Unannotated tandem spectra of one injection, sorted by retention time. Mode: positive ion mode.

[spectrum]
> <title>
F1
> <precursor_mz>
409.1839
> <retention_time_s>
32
#m/z	height
409.184	100
407.188	22
349.185	4
232.039	1
247.113	1
321.057	1
131.090	1
372.209	1
323.984	1

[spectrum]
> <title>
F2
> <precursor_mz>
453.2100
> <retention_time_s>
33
#m/z	height
453.209	100
451.213	15
393.211	2
393.305	1
316.138	1
113.915	1
236.089	1
136.075	1
166.134	1
178.015	1
364.114	1
345.185	1
389.213	1
291.086	1
303.137	1
434.139	1
440.678	1

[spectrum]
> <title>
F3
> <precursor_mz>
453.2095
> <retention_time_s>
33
#m/z	height
453.210	100
451.213	14
393.210	1
451.121	1
451.158	1
451.058	1

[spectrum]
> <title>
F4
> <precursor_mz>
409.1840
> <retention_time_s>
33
#m/z	height
409.183	100
407.188	23
349.184	2
132.101	1

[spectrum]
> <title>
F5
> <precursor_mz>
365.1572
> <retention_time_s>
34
#m/z	height
365.158	100
363.162	33
301.920	1
305.152	1
363.054	1
321.119	1
297.044	1
151.065	1
322.201	1

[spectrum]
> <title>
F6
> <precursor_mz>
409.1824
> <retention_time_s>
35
#m/z	height
409.183	100
407.189	23
349.187	2
362.143	1
110.054	1
199.101	1
324.152	1

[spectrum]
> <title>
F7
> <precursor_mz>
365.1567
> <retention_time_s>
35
#m/z	height
365.157	100
363.163	49
305.149	2
363.221	2
339.220	1

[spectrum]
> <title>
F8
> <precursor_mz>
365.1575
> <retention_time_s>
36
#m/z	height
365.157	100
363.162	51
305.148	3
149.132	3
202.092	3
267.016	2
137.071	2
157.181	2
294.360	2
133.085	2
337.205	2
363.074	2
319.154	2
292.059	2
320.171	2
105.066	2
119.049	2

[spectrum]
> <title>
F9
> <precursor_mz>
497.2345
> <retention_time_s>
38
#m/z	height
497.236	100
495.240	15
495.156	3
437.235	2
453.204	1
495.112	1
138.048	1
102.065	1
112.048	1
121.020	1
206.071	1
145.095	1
248.027	1
372.132	1
276.112	1
357.074	1
482.183	1
89.059	1

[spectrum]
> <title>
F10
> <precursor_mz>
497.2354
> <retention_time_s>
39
#m/z	height
497.235	100
495.242	16
495.145	4
437.240	3
432.034	2
277.118	2
170.072	2
172.019	1
205.045	1
231.076	1
130.089	1
419.190	1
194.891	1
233.066	1
335.165	1
243.097	1
280.905	1
434.010	1

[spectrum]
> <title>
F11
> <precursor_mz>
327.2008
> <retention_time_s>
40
#m/z	height
133.086	100
89.058	69
310.122	66
177.111	49
327.198	26
292.114	24
178.083	21
120.082	20
325.168	20
118.083	19
205.098	18
263.879	18
283.175	17
107.069	17
143.072	14
304.896	14
222.084	14
166.090	13

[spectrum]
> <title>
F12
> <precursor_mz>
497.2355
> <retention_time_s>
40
#m/z	height
497.236	100
495.240	12
437.235	5
495.156	3
375.199	2
359.250	2
418.046	2
89.059	1
308.951	1
356.788	1
138.047	1
110.056	1
233.070	1
126.056	1
177.108	1
261.097	1
317.055	1
438.215	1

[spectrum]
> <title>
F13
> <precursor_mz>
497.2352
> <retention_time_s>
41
#m/z	height
497.237	100
495.237	15
495.145	3
437.240	3
377.200	2
375.198	2
451.969	1
495.295	1
278.837	1
131.075	1
444.450	1
437.189	1
110.095	1
370.170	1
280.989	1
296.175	1
136.074	1
329.107	1

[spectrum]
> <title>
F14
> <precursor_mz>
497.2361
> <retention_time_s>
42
#m/z	height
497.236	100
495.243	16
495.146	5
335.173	2
374.978	1
233.066	1
481.180	1
170.068	1
175.126	1
204.074	1
296.030	1
173.042	1
223.070	1
307.229	1
315.220	1
168.021	1
178.998	1
199.086	1

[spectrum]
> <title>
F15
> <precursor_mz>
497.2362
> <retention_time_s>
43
#m/z	height
497.235	100
495.241	14
495.137	3
168.069	3
437.234	2
142.938	2
240.053	2
210.124	2
303.219	2
89.056	2
179.024	2
394.194	2
218.055	2
214.978	1
373.786	1
399.262	1
345.116	1
124.997	1

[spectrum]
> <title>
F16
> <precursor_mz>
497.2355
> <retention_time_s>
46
#m/z	height
497.235	100
495.243	25
437.237	7
218.121	4
394.217	4
89.060	4
151.091	4
144.120	3
366.832	3
495.152	3
291.093	3
353.835	3
165.062	3
231.134	3
298.934	3
136.070	3
129.136	3
135.022	3

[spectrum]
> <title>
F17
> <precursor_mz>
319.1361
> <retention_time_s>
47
#m/z	height
319.134	100
250.069	7
261.126	7
317.066	6
200.149	6
150.064	6
168.025	5
283.133	5
201.125	5
230.972	5
134.974	5
267.133	5
126.028	5
208.058	5
79.015	5
186.085	5
209.125	5
171.093	4

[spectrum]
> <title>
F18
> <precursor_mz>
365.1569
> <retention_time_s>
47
#m/z	height
363.163	100
365.158	90
305.159	14
191.035	7
275.245	7
306.163	6
363.079	6
96.043	5
275.117	5
239.900	5
133.084	5
245.146	5
362.389	5
236.998	4
337.203	4
222.027	4
172.950	4
158.042	4

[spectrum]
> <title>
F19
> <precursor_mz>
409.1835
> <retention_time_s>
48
#m/z	height
409.182	100
407.186	61
339.227	11
349.189	9
357.237	5
405.685	4
341.244	4
285.871	4
275.104	4
253.080	4
207.069	4
320.193	3
313.053	3
293.077	3
84.911	3
199.061	3
267.112	3
252.133	3

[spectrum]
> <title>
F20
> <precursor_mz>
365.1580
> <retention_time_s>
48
#m/z	height
363.164	100
365.156	96
214.036	11
243.119	11
363.246	10
86.095	10
305.160	10
363.043	9
206.870	9
241.116	8
124.038	8
166.053	7
230.832	7
325.174	7
202.768	7
205.081	7
355.210	6
176.101	6

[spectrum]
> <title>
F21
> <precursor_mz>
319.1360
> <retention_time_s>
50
#m/z	height
319.135	100
183.122	13
302.119	11
173.130	10
201.131	10
143.117	9
273.011	8
122.099	7
317.217	7
172.095	7
159.093	7
223.030	6
229.161	6
272.865	6
116.962	6
189.099	6
217.927	6
118.921	5

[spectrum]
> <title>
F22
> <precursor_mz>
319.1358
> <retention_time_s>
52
#m/z	height
319.136	100
201.128	16
261.128	15
217.061	11
133.104	11
172.059	10
278.007	10
211.106	10
213.157	10
203.013	9
202.048	9
160.095	8
241.177	8
149.132	8
272.858	8
218.123	7
206.077	7
230.954	7

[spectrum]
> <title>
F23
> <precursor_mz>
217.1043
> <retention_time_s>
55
#m/z	height
217.105	100
170.023	10
161.066	9
130.089	8
158.070	8
195.014	8
171.086	8
186.144	8
203.132	7
95.970	6
162.971	6
116.065	6
130.065	6
198.180	5
192.943	4
193.943	3

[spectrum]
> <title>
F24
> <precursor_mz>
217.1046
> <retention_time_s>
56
#m/z	height
217.102	100
168.096	12
193.068	10
176.110	9
190.143	9
74.950	9
195.054	8
110.091	8
151.083	8
148.994	7
149.011	7
176.977	6
84.956	6
163.144	6
172.130	5

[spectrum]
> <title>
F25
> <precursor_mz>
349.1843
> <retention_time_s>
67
#m/z	height
349.184	100
159.089	13
169.117	12
208.108	11
167.026	11
261.073	10
109.099	10
132.062	10
165.055	9
347.162	9
194.114	9
206.894	9
210.918	8
311.029	8
233.136	8
136.072	8
210.988	8
282.136	8

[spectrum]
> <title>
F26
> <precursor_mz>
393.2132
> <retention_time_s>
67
#m/z	height
393.211	100
329.179	21
149.025	21
121.103	15
155.008	13
345.191	13
307.133	12
365.194	12
210.916	11
352.215	11
363.064	10
146.057	9
247.960	9
298.163	9
331.218	9
169.069	9
347.185	8
342.989	8

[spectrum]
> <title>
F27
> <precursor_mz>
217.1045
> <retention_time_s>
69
#m/z	height
217.104	100
207.046	19
158.084	9
175.976	8
156.103	8
84.081	7
149.000	7
137.078	7
138.962	7
103.976	7
122.068	6
144.077	6
112.108	6
174.993	5
157.131	3

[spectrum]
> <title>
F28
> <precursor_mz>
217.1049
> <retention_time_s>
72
#m/z	height
217.104	100
144.001	20
194.103	17
184.077	15
136.950	15
173.000	14
114.036	13
86.098	13
145.084	11
153.087	11
159.116	7

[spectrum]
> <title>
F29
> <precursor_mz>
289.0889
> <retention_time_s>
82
#m/z	height
289.089	100
191.060	19
209.965	17
115.006	17
126.058	16
287.158	16
143.117	16
192.903	16
84.077	14
183.065	14
200.011	13
206.071	13
133.994	12
225.992	12
217.102	12
219.046	12
107.050	11
223.069	11

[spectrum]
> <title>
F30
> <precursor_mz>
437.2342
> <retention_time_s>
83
#m/z	height
437.238	100
379.224	13
267.913	10
356.787	10
361.286	10
317.241	10
269.078	9
217.833	9
165.940	9
207.116	8
286.110	8
417.202	8
435.133	8
336.175	8
435.193	8
214.997	8
370.208	8
217.006	7

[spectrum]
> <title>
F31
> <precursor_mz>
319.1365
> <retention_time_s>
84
#m/z	height
319.134	100
261.133	12
254.995	11
147.028	11
112.052	10
178.981	10
157.097	9
255.238	9
86.094	9
314.990	8
206.771	7
154.083	7
184.070	7
292.026	7
185.048	7
220.097	7
263.983	7
137.061	7

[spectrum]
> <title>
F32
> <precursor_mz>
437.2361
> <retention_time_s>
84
#m/z	height
437.234	100
303.308	12
397.072	10
435.314	9
412.020	9
350.178	8
353.180	8
392.985	8
86.095	8
270.942	8
97.025	8
152.890	8
380.187	8
165.981	7
341.232	7
210.922	7
394.796	7
227.197	7

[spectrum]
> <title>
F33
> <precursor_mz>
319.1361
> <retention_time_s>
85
#m/z	height
319.138	100
261.130	11
182.977	9
223.033	9
260.006	9
185.096	8
159.119	8
259.085	8
100.989	7
154.980	7
207.058	7
100.970	7
140.057	7
281.053	7
309.151	7
130.045	7
299.101	7
231.025	6

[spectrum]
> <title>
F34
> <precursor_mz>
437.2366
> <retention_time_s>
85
#m/z	height
437.235	100
297.096	19
239.168	16
339.216	16
164.045	14
427.041	14
326.138	14
227.200	13
233.089	13
257.039	12
198.113	11
255.055	11
292.887	11
191.000	10
213.161	10
240.088	10
321.112	10
378.222	10

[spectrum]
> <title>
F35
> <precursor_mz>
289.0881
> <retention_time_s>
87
#m/z	height
289.090	100
287.154	11
227.202	10
171.097	9
174.891	9
251.080	9
128.056	8
153.091	8
122.026	7
123.063	7
247.009	7
227.877	7
149.057	6
217.040	6
175.118	6
214.960	5
228.036	5
283.859	5

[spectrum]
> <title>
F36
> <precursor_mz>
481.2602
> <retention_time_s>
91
#m/z	height
481.262	100
282.852	9
287.959	9
322.093	9
435.494	9
401.252	8
460.200	8
418.756	8
258.037	8
287.041	8
305.056	7
352.188	7
447.378	7
411.951	7
412.023	7
457.881	7
378.869	7
393.271	7

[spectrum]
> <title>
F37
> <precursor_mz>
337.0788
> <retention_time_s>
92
#m/z	height
291.073	100
335.165	35
188.062	24
89.063	23
133.019	23
145.046	22
292.854	22
319.107	20
334.146	20
189.005	19
204.895	19
242.099	19
335.107	19
155.020	19
225.984	19
317.943	19
159.078	18
221.065	18

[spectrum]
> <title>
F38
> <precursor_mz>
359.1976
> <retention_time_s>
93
#m/z	height
359.197	100
253.134	17
357.175	15
346.373	13
313.051	12
343.183	12
198.082	12
325.860	12
173.076	12
248.913	11
325.146	10
341.178	10
357.262	10
196.144	10
236.165	10
340.037	10
121.103	9
123.114	9

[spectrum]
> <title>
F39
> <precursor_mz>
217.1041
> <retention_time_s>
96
#m/z	height
217.102	100
155.800	20
199.183	17
208.108	17
198.089	16
83.084	14
199.141	14
147.061	13
199.096	8
177.011	8
213.001	7
194.991	6
180.080	4

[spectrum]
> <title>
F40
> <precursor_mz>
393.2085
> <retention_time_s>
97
#m/z	height
393.207	100
149.022	23
359.384	13
261.035	12
323.710	11
165.001	11
365.025	11
329.200	10
310.041	10
347.188	10
239.039	9
255.916	9
183.069	9
168.076	9
329.177	9
296.123	8
177.036	8
179.113	8

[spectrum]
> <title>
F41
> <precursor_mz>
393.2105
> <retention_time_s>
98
#m/z	height
393.207	100
149.020	11
147.981	6
147.076	6
174.986	6
225.076	6
214.106	5
347.163	5
328.115	5
383.937	5
202.887	5
255.043	5
373.210	5
179.037	5
325.151	5
342.891	5
386.999	5
99.041	5

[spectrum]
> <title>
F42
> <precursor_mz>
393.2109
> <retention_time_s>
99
#m/z	height
393.208	100
365.196	13
153.037	9
359.246	9
150.029	8
341.257	8
348.180	8
149.000	7
227.200	7
146.060	7
233.140	7
345.191	7
134.988	7
140.105	7
115.961	6
366.215	6
350.055	6
79.052	6

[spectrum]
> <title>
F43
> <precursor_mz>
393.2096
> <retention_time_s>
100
#m/z	height
393.209	100
329.172	13
149.021	10
276.125	8
347.186	8
307.175	7
303.102	7
365.196	7
139.027	6
323.030	6
186.936	6
210.097	6
142.979	6
249.163	6
293.175	6
126.051	5
338.133	5
123.084	5

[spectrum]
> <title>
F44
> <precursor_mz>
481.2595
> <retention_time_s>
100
#m/z	height
481.264	100
197.068	18
350.365	13
264.052	12
400.194	12
295.307	12
333.982	12
440.171	11
227.196	10
258.821	10
364.184	10
421.036	10
234.111	10
241.065	9
255.946	9
475.819	9
166.083	9
243.057	9

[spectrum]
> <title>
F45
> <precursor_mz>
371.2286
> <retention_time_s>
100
#m/z	height
133.085	100
89.058	36
177.108	23
299.193	22
365.198	17
95.083	17
126.074	16
151.149	16
199.950	16
146.902	16
281.958	15
299.066	15
369.352	14
217.013	14
223.089	14
341.248	14
147.072	13
129.053	13

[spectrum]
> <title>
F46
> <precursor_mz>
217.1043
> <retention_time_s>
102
#m/z	height
217.107	100
144.083	18
116.933	14
145.089	12
116.070	8
194.944	7

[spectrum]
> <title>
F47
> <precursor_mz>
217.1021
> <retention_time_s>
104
#m/z	height
217.104	100
84.957	15
99.042	13
144.074	13
116.001	12
104.069	12
165.011	11
170.056	10
199.130	9
166.984	4

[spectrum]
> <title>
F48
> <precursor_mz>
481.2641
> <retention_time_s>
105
#m/z	height
481.260	100
183.106	10
445.996	10
163.039	8
196.983	8
375.210	8
233.073	7
237.148	7
238.962	7
287.016	7
404.214	7
287.070	7
328.727	7
416.156	7
228.099	7
174.988	7
437.177	7
425.206	6

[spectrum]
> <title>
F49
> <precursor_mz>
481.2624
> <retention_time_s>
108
#m/z	height
481.257	100
233.844	18
133.089	15
109.091	11
279.870	11
327.174	10
228.136	10
269.105	10
275.083	9
329.950	9
424.679	9
159.097	8
180.990	8
343.218	8
295.124	8
328.859	7
326.886	6
442.281	6

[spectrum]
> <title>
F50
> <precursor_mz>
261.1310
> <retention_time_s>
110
#m/z	height
261.132	100
97.026	10
188.070	9
213.069	9
229.141	8
203.091	8
243.134	8
210.972	8
259.118	7
244.088	7
129.103	6
160.039	6
86.094	6
130.978	5
235.048	5
186.054	5
237.942	5
166.997	4

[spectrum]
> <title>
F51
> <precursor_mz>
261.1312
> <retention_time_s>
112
#m/z	height
261.130	100
203.076	14
118.065	13
202.084	13
221.015	12
158.998	12
232.090	11
201.056	11
96.042	10
183.014	10
244.977	10
131.980	9

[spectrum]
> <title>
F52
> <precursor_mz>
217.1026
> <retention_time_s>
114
#m/z	height
217.102	100
144.079	68
145.084	31
162.052	16
194.941	15
200.128	15
128.067	14
97.102	14
189.006	13
88.945	13
102.968	13
115.053	13
120.977	13
135.923	13
199.157	11
116.063	10
147.991	7

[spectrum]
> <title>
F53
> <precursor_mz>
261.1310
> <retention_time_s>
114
#m/z	height
261.131	100
120.080	11
217.132	9
170.053	8
184.067	8
143.107	8
147.113	8
188.070	8
237.041	7
198.221	7
233.121	6
147.970	6
86.092	5
226.013	5
124.117	5

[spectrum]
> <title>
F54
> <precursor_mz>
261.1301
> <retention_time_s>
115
#m/z	height
261.132	100
214.019	19
215.036	15
193.022	13
163.033	11
185.105	10
209.122	10
84.078	9
173.076	9
226.885	9
201.011	8
237.889	8
185.066	8
125.894	7
188.070	6
215.077	5
236.992	3

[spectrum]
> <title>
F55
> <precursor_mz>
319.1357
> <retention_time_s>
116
#m/z	height
319.136	100
317.201	6
237.027	5
238.035	4
109.084	4
241.138	4
215.061	4
225.037	4
142.084	3
123.063	3
157.132	3
230.993	3
167.095	3
234.976	3
268.950	3
300.925	3
157.969	3
303.138	3

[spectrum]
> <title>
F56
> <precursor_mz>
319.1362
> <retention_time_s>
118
#m/z	height
319.134	100
261.128	8
317.137	6
214.169	5
272.159	5
232.119	4
173.045	4
177.995	4
309.193	4
237.004	4
160.097	4
289.081	4
194.021	3
317.180	3
289.866	3
301.073	3
95.083	3
141.001	3

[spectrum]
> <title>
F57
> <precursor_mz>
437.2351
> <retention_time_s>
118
#m/z	height
437.236	100
435.212	5
353.786	5
300.143	5
234.140	4
324.120	4
337.061	4
163.064	4
245.111	4
247.085	4
295.027	4
227.990	4
337.100	4
406.058	4
311.056	4
384.827	4
205.013	4
109.980	3

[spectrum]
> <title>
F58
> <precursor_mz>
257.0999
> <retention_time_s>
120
#m/z	height
257.101	100
95.087	25
85.097	21
131.063	17
202.084	14
215.141	13
171.006	12
97.099	11
239.146	11
247.228	10
93.068	9
153.126	8
84.959	8
140.066	8
140.154	8
96.869	7
239.067	7
250.287	6

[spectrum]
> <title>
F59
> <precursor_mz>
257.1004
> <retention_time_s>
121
#m/z	height
257.102	100
233.014	13
240.150	13
121.100	11
236.953	11
194.030	10
153.993	9
252.901	9
99.947	8
196.084	7
173.980	7
203.060	7
111.091	7
195.144	7
189.015	6
164.972	6
255.130	6
199.043	5

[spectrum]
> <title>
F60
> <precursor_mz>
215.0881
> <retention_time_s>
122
#m/z	height
215.092	100
183.017	12
156.988	10
168.011	10
168.074	9
102.044	6
170.102	6
183.082	3

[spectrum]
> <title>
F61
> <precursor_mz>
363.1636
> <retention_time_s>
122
#m/z	height
363.160	100
361.168	15
246.089	14
200.125	13
145.968	12
247.947	11
205.010	10
304.160	9
360.029	9
337.829	9
145.016	9
167.037	9
205.133	9
327.133	9
214.128	8
345.210	8
178.983	8
301.157	8

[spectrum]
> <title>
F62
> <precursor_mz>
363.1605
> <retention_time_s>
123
#m/z	height
363.160	100
306.161	26
357.261	23
253.140	23
361.124	22
207.210	19
346.211	19
292.909	19
129.072	18
150.093	18
177.066	18
100.111	16
339.221	16
347.175	16
134.983	16
349.957	16
86.097	15
103.091	15

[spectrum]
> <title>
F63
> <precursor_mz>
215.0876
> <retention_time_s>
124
#m/z	height
215.089	100
196.918	11
164.991	11
140.067	10
161.133	10
93.069	9
167.075	8
145.976	8
210.900	7
190.978	5

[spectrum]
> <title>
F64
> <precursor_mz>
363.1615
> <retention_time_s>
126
#m/z	height
363.162	100
305.156	30
339.218	19
251.014	13
163.033	11
298.994	11
195.013	10
361.150	10
83.046	10
282.050	10
179.033	10
218.147	10
303.038	9
321.064	9
289.085	9
129.086	9
346.092	9
130.087	9

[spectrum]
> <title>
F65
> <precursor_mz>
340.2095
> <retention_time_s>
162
#m/z	height
89.059	100
133.086	63
80.054	23
87.041	22
102.066	20
124.080	16
177.110	14
111.071	10
146.095	10
131.070	7
221.137	6
90.062	5
134.089	4
120.079	4
193.123	3
164.106	3

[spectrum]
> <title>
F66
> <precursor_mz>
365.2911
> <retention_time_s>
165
#m/z	height
183.148	100
156.138	71
184.151	13
157.142	9

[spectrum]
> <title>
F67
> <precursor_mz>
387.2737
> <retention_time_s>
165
#m/z	height
205.131	100
206.133	13
178.118	10
175.098	4
89.063	3

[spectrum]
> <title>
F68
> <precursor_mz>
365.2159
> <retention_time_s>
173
#m/z	height
215.128	100
216.131	21
347.208	16
245.122	8
348.208	7
259.152	7
97.100	6
83.085	5
161.132	5
119.086	4
149.024	4
125.097	4
197.118	4
89.059	3
87.045	3
304.179	3
246.128	3

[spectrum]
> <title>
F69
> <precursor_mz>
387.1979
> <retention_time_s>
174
#m/z	height
387.200	100
148.122	7
177.107	7
371.230	7
89.057	7
102.067	6
121.104	5
385.201	5
133.085	5
194.121	4
225.098	4
368.281	4
344.043	4
119.087	4
208.095	3
251.089	3
339.135	3
129.071	3

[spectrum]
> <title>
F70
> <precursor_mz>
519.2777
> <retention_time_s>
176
#m/z	height
519.277	100
89.059	21
133.085	19
177.112	7
102.067	6
124.080	5
80.054	4
155.099	3
87.042	3
221.140	2
146.094	2
166.090	2
144.075	2
188.104	2
516.282	2
168.106	2
199.125	1
134.088	1

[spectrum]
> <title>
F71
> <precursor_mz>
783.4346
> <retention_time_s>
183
#m/z	height
783.435	100
215.129	4
216.130	4
779.491	3
780.480	2
89.058	2
177.110	2
217.131	1
781.460	1
90.062	1
303.178	1
331.173	1
301.154	1
133.084	1
125.094	1
595.324	1
285.175	1
225.186	1

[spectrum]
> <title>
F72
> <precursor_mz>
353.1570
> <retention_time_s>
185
#m/z	height
353.156	100
351.142	33
293.136	30
101.058	29
291.116	21
351.226	16
351.175	14
123.117	10
91.055	9
157.113	9
135.115	8
292.128	8
231.104	8
195.121	7
133.103	7
308.165	7
145.047	7
102.068	6

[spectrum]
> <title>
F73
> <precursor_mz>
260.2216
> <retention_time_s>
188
#m/z	height
260.223	100
88.074	23
214.212	22
130.050	7
124.072	6
81.068	6
157.144	6
243.163	6
120.062	5
199.008	5
123.006	4
137.134	4
148.115	3
232.186	3

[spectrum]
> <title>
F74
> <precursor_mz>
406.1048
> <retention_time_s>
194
#m/z	height
124.039	100
106.028	66
78.033	17
406.104	11
125.041	7
107.032	4
229.061	3

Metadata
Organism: Homo sapiens
MS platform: maXis
Study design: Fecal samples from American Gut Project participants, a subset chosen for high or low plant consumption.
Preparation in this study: Fecal samples extracted with ethanol; C18 reversed-phase UPLC on a Bruker maXis Impact, positive-mode LC-MS/MS.
Method: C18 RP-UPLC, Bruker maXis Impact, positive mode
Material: feces
Extract: ethanol
Study: AGP high/low plant consumption subset
Tags: fecal, human
